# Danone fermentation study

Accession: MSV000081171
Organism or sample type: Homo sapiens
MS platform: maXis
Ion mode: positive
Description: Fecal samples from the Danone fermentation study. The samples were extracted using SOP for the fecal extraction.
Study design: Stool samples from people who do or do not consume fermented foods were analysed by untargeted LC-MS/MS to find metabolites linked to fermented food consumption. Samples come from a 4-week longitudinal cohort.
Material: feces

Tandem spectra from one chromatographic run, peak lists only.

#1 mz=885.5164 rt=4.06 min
strong (>30%): 343.1669 885.5154
medium (5-30%): 180.1012 344.1655 466.2475 468.2545 510.2552 581.3320 595.3731 635.3375 636.3485 760.4262 761.4351 883.5103

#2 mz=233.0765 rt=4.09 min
strong (>30%): 233.0792
weak (<5%): 93.0720 133.0816 160.0591 171.0310 175.0331 178.9988 185.0873 185.1539 186.0791 190.0862 197.0121 215.0222 221.0732

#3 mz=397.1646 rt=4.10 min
strong (>30%): 175.0385 245.1189 397.1676
medium (5-30%): 136.1168 147.0442 159.0452 179.0106 180.1051 247.1139 270.1554 337.0999 394.8810 395.2357 395.2824

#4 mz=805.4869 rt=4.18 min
strong (>30%): 180.1013 388.2255 513.3103
medium (5-30%): 148.1104 181.1051 209.1291 293.1844 305.1815 343.1988 389.2272 501.3032 514.3162 588.3255 805.4974

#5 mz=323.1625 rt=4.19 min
strong (>30%): 107.0528 110.0556 126.0908 134.0669 166.1377 175.1438 180.1015 192.9637 252.0740 289.1593 289.1806 292.1078 303.2259 321.1767

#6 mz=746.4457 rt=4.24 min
strong (>30%): 621.3699 746.4509
medium (5-30%): 109.0670 145.1009 180.1062 260.0811 303.1757 329.1834 333.1805 343.1657 496.2782 594.1665 604.3083 744.4482

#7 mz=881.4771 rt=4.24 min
strong (>30%): 343.1631 881.4766
medium (5-30%): 125.0944 163.0889 286.1455 468.2503 515.0402 593.3387 631.3143 632.3153 637.0714 756.4030 878.4209 879.4625

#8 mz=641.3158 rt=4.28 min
strong (>30%): 301.1533 516.2344 641.3183
medium (5-30%): 223.1025 224.0983 271.1033 302.1563 329.1482 401.1766 429.1620 430.1696 517.2339 638.3979 639.2893

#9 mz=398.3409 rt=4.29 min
strong (>30%): 398.3395
weak (<5%): 82.9752 107.0565 126.9756 143.1062 146.0654 152.0693 253.1797 283.2080 361.2639 379.3294 387.7711 396.2528 396.2864

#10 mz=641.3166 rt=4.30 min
strong (>30%): 301.1561 516.2355
medium (5-30%): 206.0785 231.1493 257.1279 259.1384 303.1686 329.1438 331.1772 429.1600 432.1976 517.2322 518.2452 639.2733

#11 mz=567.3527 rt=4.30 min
strong (>30%): 180.1002 337.1034 565.3688
medium (5-30%): 301.1528 305.1900 405.2166 409.1851 497.3160 550.2849 551.3468 564.3641 565.2025 565.3010 567.3550

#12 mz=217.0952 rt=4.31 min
strong (>30%): 217.0982
medium (5-30%): 95.0626 105.0363 127.0246 154.9733 176.0654 197.0099 199.0293 199.1306 200.1186 204.0515 210.1569 215.0219

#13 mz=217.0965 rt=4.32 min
strong (>30%): 217.0986
medium (5-30%): 105.0479 151.0325 151.0726 186.1874 190.9176 195.0530 197.0157 204.0543 215.0251
weak (<5%): 125.0914 142.0441 192.9668 199.0737

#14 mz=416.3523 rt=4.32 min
strong (>30%): 416.3531
medium (5-30%): 140.1070 161.1340 162.1368 255.2112 261.1378
weak (<5%): 225.1620 256.2144 344.1486 379.2971 398.3476 401.4812 414.2038 414.6883

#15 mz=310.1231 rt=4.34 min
strong (>30%): 116.0151 118.0307 166.9560
medium (5-30%): 99.0445 100.0204 184.9700 223.0170 241.0770 254.0637 279.0871 293.1389 308.1846 310.1235
weak (<5%): 279.0570

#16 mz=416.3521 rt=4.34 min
strong (>30%): 416.3547
medium (5-30%): 126.0919 145.1007 147.1223 149.0608 161.1323 230.1171 261.1171 273.2195 293.1653 379.3180 397.3010 398.3426 399.3539

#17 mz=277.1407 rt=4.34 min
strong (>30%): 277.1389
medium (5-30%): 84.0804 111.0876 154.9428 183.0832 187.1121 189.0505 200.0612 204.0690 207.1039 231.9276 235.0615 236.1427 275.0841

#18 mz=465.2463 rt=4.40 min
strong (>30%): 465.2502
medium (5-30%): 124.0473 159.1153 211.1245 261.1070 291.1685 305.1389 333.0584 343.2181 346.1749 424.0938 463.2380 463.2629 463.2972

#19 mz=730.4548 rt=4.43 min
strong (>30%): 730.4555
medium (5-30%): 83.0526 192.7853 215.1348 313.1935 316.1616 337.1028 421.2468 479.2708 480.2817 605.3715 606.3667 719.5798 728.4357

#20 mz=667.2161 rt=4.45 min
strong (>30%): 337.1051 353.0989
medium (5-30%): 338.1079 354.1016
weak (<5%): 337.0686

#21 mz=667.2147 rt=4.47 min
strong (>30%): 337.1046 353.0995
medium (5-30%): 180.1011 338.1103 354.1041
weak (<5%): 121.0896 168.9503 321.1894 326.1670 353.1945 353.2332 354.2068 402.7094 469.2548

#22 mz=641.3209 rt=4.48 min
strong (>30%): 429.1646 516.2308 641.3137
medium (5-30%): 149.0564 301.1560 303.1748 337.1017 410.2539 430.1743 517.2383 518.2444 638.2788 639.2970 639.4132

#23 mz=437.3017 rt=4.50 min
strong (>30%): 435.2709
medium (5-30%): 133.1034 134.0980 168.1469 204.1698 215.1595 231.0554 267.2045 276.1972 282.0939 339.2300 361.2788 365.2416 417.2666

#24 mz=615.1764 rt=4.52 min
strong (>30%): 615.1785
medium (5-30%): 127.0748 154.0866 335.2245 337.1000 482.1467 496.1411 497.1540 556.1619 557.1682 613.2992
weak (<5%): 180.0988 215.1819 387.2197

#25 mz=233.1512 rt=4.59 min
strong (>30%): 233.1512
medium (5-30%): 91.0530 96.9237 110.1008 113.0594 138.1270 186.0521 193.0170 197.0068 206.0774 213.0042 213.1074 220.0411
weak (<5%): 215.0065

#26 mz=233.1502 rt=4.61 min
strong (>30%): 233.1495
medium (5-30%): 96.0795 105.0336 149.0137 190.1005 190.9035 193.0954 197.1212 205.1603 209.0617 212.0603 215.0223

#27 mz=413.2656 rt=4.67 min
strong (>30%): 413.2688
medium (5-30%): 79.0524 109.1004 111.0454 137.0595 143.0822 149.0493 160.0782 275.0634 301.2091 350.1964 375.2609 411.3043 411.6887

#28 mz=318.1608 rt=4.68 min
strong (>30%): 149.0615 150.0621 180.1008 242.0717
medium (5-30%): 83.0878 95.0837 105.0338 126.0937 181.1026 206.0498 224.0820 238.1470 263.2058 281.2185

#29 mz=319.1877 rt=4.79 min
strong (>30%): 319.1909
medium (5-30%): 137.1337 149.0618 150.0592 162.1271 177.1263 193.0771 226.9845 236.1047 260.0058 281.1034 288.1414 315.1779 317.1671

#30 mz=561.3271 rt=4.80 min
strong (>30%): 213.1106 227.1241 355.2131 373.2177 401.2177 415.2296 525.3112 543.3115 559.3175
medium (5-30%): 143.1069 171.1006 233.0762 370.2335 416.2406
